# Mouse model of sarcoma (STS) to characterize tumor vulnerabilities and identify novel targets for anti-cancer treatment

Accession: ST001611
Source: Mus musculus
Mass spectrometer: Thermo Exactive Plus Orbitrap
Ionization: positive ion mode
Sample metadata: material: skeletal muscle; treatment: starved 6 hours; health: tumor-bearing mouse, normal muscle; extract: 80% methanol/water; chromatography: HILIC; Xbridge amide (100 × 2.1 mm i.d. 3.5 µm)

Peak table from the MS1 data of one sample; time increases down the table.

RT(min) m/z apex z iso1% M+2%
9.36 474.993 2.0e5 - - -
9.36 556.996 1.9e5 - - -
9.36 376.942 1.6e5 - - -
9.36 668.895 1.6e5 - - -
9.36 567.990 1.4e5 - - -
9.36 602.923 1.2e5 1 52 -
9.36 750.897 1.2e5 - - -
9.36 498.469 8.9e4 - - -
9.36 632.954 8.2e4 - - -
9.36 662.959 7.6e4 - - -
9.36 721.002 6.8e4 - - -
9.36 582.897 6.3e4 - - -
9.36 493.014 6.3e4 - - -
9.36 646.913 6.2e4 - - -
9.36 176.041 5.7e4 - - -
9.36 462.878 5.7e4 - - -
9.36 693.922 5.4e4 - - -
9.36 623.899 5.3e4 - - -
9.36 627.892 5.2e4 - - -
9.36 451.907 5.2e4 - - -
9.36 390.911 4.3e4 - - -
9.36 450.949 4.3e4 - - -
9.36 816.926 4.2e4 - - -
9.38 329.007 3.6e5 1 19 18
9.38 356.914 2.7e5 - - -
9.38 302.975 1.9e5 - - -
9.38 504.889 1.8e5 - - -
9.38 212.972 1.5e5 - - -
9.38 439.926 1.5e5 - - -
9.38 286.996 1.4e5 - - -
9.38 508.991 1.1e5 - - -
9.38 427.945 1.1e5 - - -
9.38 310.987 8.4e4 - - -
9.38 533.910 8.3e4 - - -
9.38 400.903 8.1e4 - - -
9.38 660.965 7.6e4 - - -
9.38 410.905 6.9e4 - - -
9.38 500.895 6.7e4 - - -
9.38 208.939 6.5e4 - - -
9.38 460.925 6.1e4 - - -
9.38 463.887 4.8e4 - - -
9.38 164.996 4.6e4 - - -
9.38 282.044 4.1e4 - - -
9.38 564.909 3.9e4 - - -
9.38 169.986 3.8e4 - - -
9.38 228.037 3.6e4 - - -
9.40 128.949 2.6e5 - - -
9.40 422.886 2.2e5 - - -
9.40 492.909 9.3e4 - - -
9.40 368.946 7.2e4 - - -
9.40 310.958 4.9e4 - - -
9.40 551.332 3.8e4 - - -
9.40 193.131 3.8e4 - - -
9.40 212.962 3.7e4 - - -
9.40 452.999 3.1e4 - - -
9.42 380.875 1.1e5 - - -
9.42 318.900 8.7e4 - - -
9.42 288.993 6.7e4 - - -
9.42 185.991 5.6e4 - - -
9.42 111.092 3.0e4 - - -
9.44 180.979 3.5e5 - - -
9.44 186.912 2.8e5 - - -
9.44 178.059 2.5e5 - - -
9.44 204.994 1.9e5 - - -
9.44 226.905 1.8e5 - - -
9.44 128.950 1.6e5 - - -
9.44 446.847 1.0e5 - - -
9.44 165.001 7.2e4 - - -
9.44 266.898 6.5e4 - - -
9.44 136.048 6.4e4 - - -
9.44 154.059 5.0e4 - - -
9.44 270.965 4.7e4 - - -
9.44 144.934 4.4e4 - - -
9.44 252.929 4.1e4 - - -
9.44 424.865 3.8e4 - - -
9.44 402.882 3.8e4 - - -
9.44 552.811 2.8e4 - - -
9.44 122.990 2.6e4 - - -
9.46 220.971 2.1e5 - - -
9.46 286.944 6.5e4 - - -
9.46 296.919 5.2e4 - - -
9.46 157.084 4.6e4 - - -
9.46 244.933 4.5e4 - - -
9.46 255.098 4.1e4 - - -
9.46 393.018 3.0e4 - - -
9.46 486.839 2.9e4 - - -
9.46 204.923 2.7e4 - - -
9.48 170.033 2.0e5 - - -
9.48 198.989 1.2e5 - - -
9.48 302.208 1.1e5 - - -
9.48 127.098 1.1e5 - - -
9.48 204.940 1.0e5 - - -
9.48 138.968 9.1e4 - - -
9.48 72.081 8.9e4 - - -
9.48 112.081 6.6e4 - - -
9.48 246.181 6.0e4 - - -
9.48 188.962 5.9e4 - - -
9.48 299.208 5.7e4 - - -
9.48 129.052 5.4e4 - - -
9.48 286.034 4.7e4 - - -
9.48 396.849 4.6e4 - - -
9.48 124.938 4.4e4 - - -
9.48 173.079 4.3e4 - - -
9.48 228.955 4.0e4 - - -
9.48 109.076 3.4e4 - - -
9.48 246.982 3.2e4 - - -
9.48 462.821 3.2e4 - - -
9.48 232.141 2.8e4 - - -
9.48 138.920 2.6e4 - - -
9.48 226.116 2.5e4 - - -
9.48 334.874 2.4e4 - - -
9.48 96.926 2.1e4 - - -
9.50 283.020 1.5e5 - - -
9.50 183.012 7.9e4 - - -
9.50 112.082 7.1e4 - - -
9.50 265.112 6.4e4 - - -
9.50 206.055 5.1e4 - - -
9.50 164.009 4.5e4 - - -
9.50 202.922 4.3e4 - - -
9.50 347.229 4.0e4 - - -
9.50 450.019 3.8e4 - - -
9.50 145.109 3.2e4 - - -
9.50 206.990 3.1e4 - - -
9.50 236.945 2.6e4 - - -
9.50 200.894 2.2e4 - - -
9.52 217.105 5.0e4 - - -
9.52 158.922 4.2e4 - - -
9.52 120.102 3.6e4 - - -
9.52 112.073 2.5e4 - - -
9.52 122.071 2.4e4 - - -
9.52 164.017 2.2e4 - - -
9.55 162.929 5.2e4 - - -
9.55 204.135 4.7e4 - - -
9.55 96.957 4.4e4 - - -
9.55 186.944 3.4e4 - - -
9.55 112.099 3.4e4 - - -
9.57 134.069 2.2e5 - - -
9.57 131.101 3.0e4 - - -
9.59 141.001 3.5e4 - - -
9.59 306.859 3.4e4 - - -
9.61 95.057 8.6e4 - - -
9.64 558.427 3.5e4 - - -
9.64 112.095 3.4e4 - - -
9.64 82.053 3.1e4 - - -
9.64 284.197 2.5e4 - - -
9.66 160.133 1.1e5 - - -
9.66 96.057 9.3e4 - - -
9.66 162.113 8.0e4 - - -
9.66 349.055 7.8e4 - - -
9.66 194.139 4.6e4 - - -
9.66 161.030 4.4e4 - - -
9.66 176.876 3.1e4 - - -
9.66 287.087 2.1e4 - - -
9.68 116.986 3.1e5 - - -
9.68 113.084 2.9e5 1 6 -
9.68 222.170 2.3e5 1 11 -
9.68 126.022 2.0e5 1 5 -
9.68 112.091 1.9e5 1 11 18
9.68 112.093 5.5e4 - - -
9.68 142.027 5.4e4 - - -
9.68 137.046 5.3e4 - - -
9.68 285.089 4.9e4 - - -
9.68 322.993 2.7e4 - - -
9.68 218.896 2.3e4 - - -
9.68 196.878 2.2e4 - - -
9.71 112.100 4.5e4 - - -
9.71 128.082 2.9e4 - - -
9.71 109.029 2.3e4 - - -
9.73 627.201 7.3e4 1 24 -
9.73 508.004 3.0e4 - - -
9.73 136.931 2.6e4 - - -
9.73 207.006 2.3e4 - - -
9.75 95.064 7.8e4 - - -
9.75 314.104 2.3e4 - - -
9.75 136.076 2.2e4 - - -
9.78 98.984 1.6e5 - - -
9.78 428.037 1.1e5 1 13 -
9.78 95.064 7.0e4 - - -
9.78 348.071 5.2e4 - - -
9.78 225.016 4.4e4 - - -
9.78 261.037 3.1e4 - - -
9.78 227.114 3.0e4 - - -
9.78 257.090 2.1e4 - - -
9.80 243.027 5.0e4 - - -
9.80 155.975 3.8e4 - - -
9.83 116.986 3.7e5 - - -
9.83 112.090 1.2e5 - - -
9.83 118.090 2.3e4 - - -
9.85 127.039 4.9e4 - - -
9.88 82.537 1.1e5 - - -
9.88 266.160 2.5e4 - - -
9.93 179.991 2.6e4 - - -
9.95 184.046 6.7e4 1 11 -
9.98 161.104 2.4e4 - - -
10.11 120.020 2.2e4 - - -
10.13 102.022 2.3e4 - - -
10.21 179.040 4.8e4 - - -
10.21 121.017 2.5e4 - - -
10.24 143.036 2.8e5 - - -
10.24 128.954 2.6e5 - - -
10.24 110.071 2.1e5 - - -
10.24 134.997 1.2e5 - - -
10.24 323.135 1.0e5 - - -
10.24 339.109 6.7e4 - - -
10.24 221.150 4.2e4 - - -
10.24 151.080 2.3e4 - - -
10.24 137.030 2.2e4 - - -
10.26 118.035 4.6e4 - - -
10.29 160.046 2.5e5 1 11 15
10.31 214.647 5.6e4 - - -
10.36 176.023 3.8e4 - - -
10.39 70.065 4.0e4 - - -
10.39 103.006 3.2e4 - - -
10.39 225.132 2.4e4 - - -
10.41 123.594 3.1e5 - - -
10.41 268.163 1.0e5 - - -
10.41 284.137 6.6e4 - - -
10.41 179.120 5.7e4 - - -
10.41 124.096 3.4e4 - - -
10.41 117.102 2.8e4 - - -
10.44 229.155 1.8e5 1 13 -
10.44 290.208 2.7e4 - - -
10.44 183.150 2.6e4 - - -
10.44 379.232 2.4e4 - - -
10.44 203.142 2.3e4 - - -
10.46 228.171 1.0e5 1 11 -
10.46 340.223 6.0e4 1 20 -
10.46 170.123 5.0e4 - - -
10.46 152.071 3.6e4 - - -
10.49 147.613 3.7e4 - - -
10.49 240.132 2.3e4 - - -
10.49 246.199 2.1e4 - - -
10.51 101.008 1.9e5 1 14 -
10.51 415.135 1.0e5 1 24 -
10.51 247.179 7.4e4 - - -
10.51 246.192 3.6e4 - - -
10.51 151.125 3.4e4 - - -
10.51 130.079 2.2e4 - - -
10.53 144.102 3.6e5 1 9 -
10.53 218.150 3.3e5 1 10 -
10.53 232.166 1.3e5 - - -
10.53 72.081 1.0e5 - - -
10.53 248.161 8.8e4 - - -
10.53 260.197 8.3e4 1 11 -
10.53 168.152 7.0e4 - - -
10.53 204.134 6.7e4 - - -
10.53 204.148 5.1e4 - - -
10.53 186.124 5.0e4 - - -
10.53 171.053 4.6e4 - - -
10.53 188.140 3.3e4 - - -
10.53 231.070 3.2e4 - - -
10.56 255.145 3.0e5 1 14 -
10.56 82.014 1.2e5 - - -
10.56 155.079 5.6e4 - - -
10.56 213.121 5.1e4 - - -
10.56 229.095 3.5e4 - - -
10.56 311.036 2.8e4 - - -
10.56 213.639 2.3e4 - - -
10.56 144.618 2.3e4 - - -
10.56 414.156 2.3e4 - - -
10.58 185.069 4.6e5 1 6 6
10.58 189.149 8.1e4 - - -
10.58 82.998 7.5e4 - - -
10.58 209.075 4.6e4 - - -
10.58 82.065 4.0e4 - - -
10.58 85.065 2.9e4 - - -
10.58 189.147 2.9e4 - - -
10.60 191.077 4.1e5 1 7 -
10.60 246.156 3.3e5 1 8 -
10.60 115.087 3.0e5 1 7 -
10.60 170.093 2.7e5 - - -
10.60 260.172 1.9e5 1 11 -
10.60 174.124 1.6e5 - - -
10.60 148.110 1.5e5 - - -
10.60 207.051 1.3e5 - - -
10.60 112.076 9.5e4 - - -
10.60 359.164 8.4e4 - - -
10.60 159.611 5.0e4 - - -
10.60 101.107 5.0e4 - - -
10.60 293.219 4.5e4 - - -
10.60 527.252 4.3e4 - - -
10.60 163.108 4.3e4 - - -
10.60 98.097 4.2e4 - - -
10.60 288.228 4.1e4 - - -
10.60 200.140 3.8e4 - - -
10.60 183.110 3.8e4 - - -
10.60 242.161 3.6e4 - - -
10.60 111.092 3.6e4 - - -
10.60 250.093 3.5e4 - - -
10.60 503.319 3.3e4 - - -
10.60 315.201 3.3e4 - - -
10.60 160.108 3.1e4 - - -
10.60 90.526 2.8e4 - - -
10.60 353.147 2.4e4 - - -
10.60 94.065 2.4e4 - - -
10.60 97.076 2.3e4 - - -
10.60 289.054 2.3e4 - - -
10.60 223.025 2.3e4 - - -
10.60 173.104 2.2e4 - - -
10.62 193.132 4.6e5 2 19 -
10.62 369.250 3.6e5 1 21 -
10.62 185.129 3.3e5 2 20 -
10.62 114.066 2.8e5 - - -
10.62 184.074 2.3e5 - - -
10.62 136.062 2.2e5 - - -
10.62 101.071 1.9e5 - - -
10.62 229.103 1.8e5 1 10 16
10.62 252.163 1.7e5 2 27 -
10.62 190.157 1.5e5 - - -
10.62 245.081 1.4e5 1 14 -
10.62 70.065 1.3e5 - - -
10.62 210.109 1.2e5 - - -
10.62 226.087 8.8e4 - - -
10.62 141.005 6.2e4 - - -
10.62 144.138 5.5e4 - - -
10.62 204.123 4.9e4 - - -
10.62 357.123 4.8e4 - - -
10.62 315.188 4.4e4 - - -
10.62 331.166 4.0e4 - - -
10.62 225.053 3.9e4 - - -
10.62 211.142 3.6e4 - - -
10.62 165.114 3.5e4 - - -
10.62 375.138 3.2e4 - - -
10.62 252.135 3.1e4 - - -
10.62 337.170 3.0e4 - - -
10.62 251.085 2.8e4 - - -
10.62 247.094 2.4e4 - - -
10.62 337.182 2.4e4 - - -
10.62 158.129 2.2e4 - - -
10.62 198.089 2.1e4 - - -
10.62 74.023 2.1e4 - - -
10.64 146.060 3.6e5 - - -
10.64 300.690 3.0e5 2 31 -
10.64 130.081 9.3e4 - - -
10.64 90.055 7.7e4 - - -
10.64 133.074 4.1e4 - - -
10.64 84.078 3.2e4 - - -
10.64 244.141 3.0e4 - - -
10.64 102.066 2.7e4 - - -
10.64 228.119 2.4e4 - - -
10.66 175.111 3.9e5 1 4 -
10.66 158.997 2.6e4 - - -
10.68 347.229 2.2e5 1 16 -
10.68 158.621 6.4e4 - - -
10.68 125.028 5.8e4 - - -
10.68 180.075 2.3e4 - - -
10.71 123.055 4.9e5 - - -
10.71 349.231 3.9e5 1 11 -
10.71 325.161 2.6e5 1 10 -
10.71 213.075 1.6e5 - - -
10.71 157.109 9.1e4 - - -
10.71 292.198 9.1e4 1 12 -
10.71 114.103 6.4e4 - - -
10.71 238.115 4.6e4 - - -
10.71 365.189 3.5e4 - - -
10.71 131.129 3.2e4 - - -
10.71 343.194 2.8e4 - - -
10.71 621.459 2.7e4 - - -
10.71 213.066 2.6e4 - - -
10.71 272.018 2.4e4 - - -
10.73 146.060 3.9e5 - - -
10.73 371.213 9.4e4 1 16 -
10.73 179.090 6.3e4 - - -
10.73 235.057 5.1e4 - - -
10.73 199.132 4.2e4 - - -
10.73 273.087 3.3e4 - - -
10.73 118.091 2.9e4 - - -
10.73 254.093 2.3e4 - - -
10.75 175.112 4.1e5 - - -
10.75 98.060 2.6e4 - - -
10.75 83.536 2.2e4 - - -
10.77 151.626 6.2e4 2 23 -
10.77 118.082 3.0e4 - - -
10.77 393.195 2.2e4 - - -
10.79 257.110 4.8e4 - - -
10.79 231.077 2.7e4 - - -
10.82 175.113 2.2e5 - - -
10.86 128.071 4.7e5 - - -
10.86 114.066 2.4e5 - - -
10.86 136.062 2.4e5 - - -
10.86 219.083 1.2e5 1 8 -
10.89 317.060 2.2e4 - - -
10.91 155.974 4.3e4 - - -
10.93 118.082 3.5e4 - - -
11.01 128.071 4.6e5 - - -
11.01 298.188 1.5e5 1 15 -
11.01 369.225 2.3e4 - - -
11.11 118.082 3.2e4 - - -
11.11 118.090 2.7e4 - - -
11.13 118.082 2.8e4 - - -
11.16 116.986 4.1e5 - - -
11.21 206.152 8.3e4 2 21 -
11.42 146.060 4.9e5 - - -
11.42 118.091 3.1e4 - - -
11.60 124.025 3.2e5 - - -
11.71 142.134 9.3e4 - - -
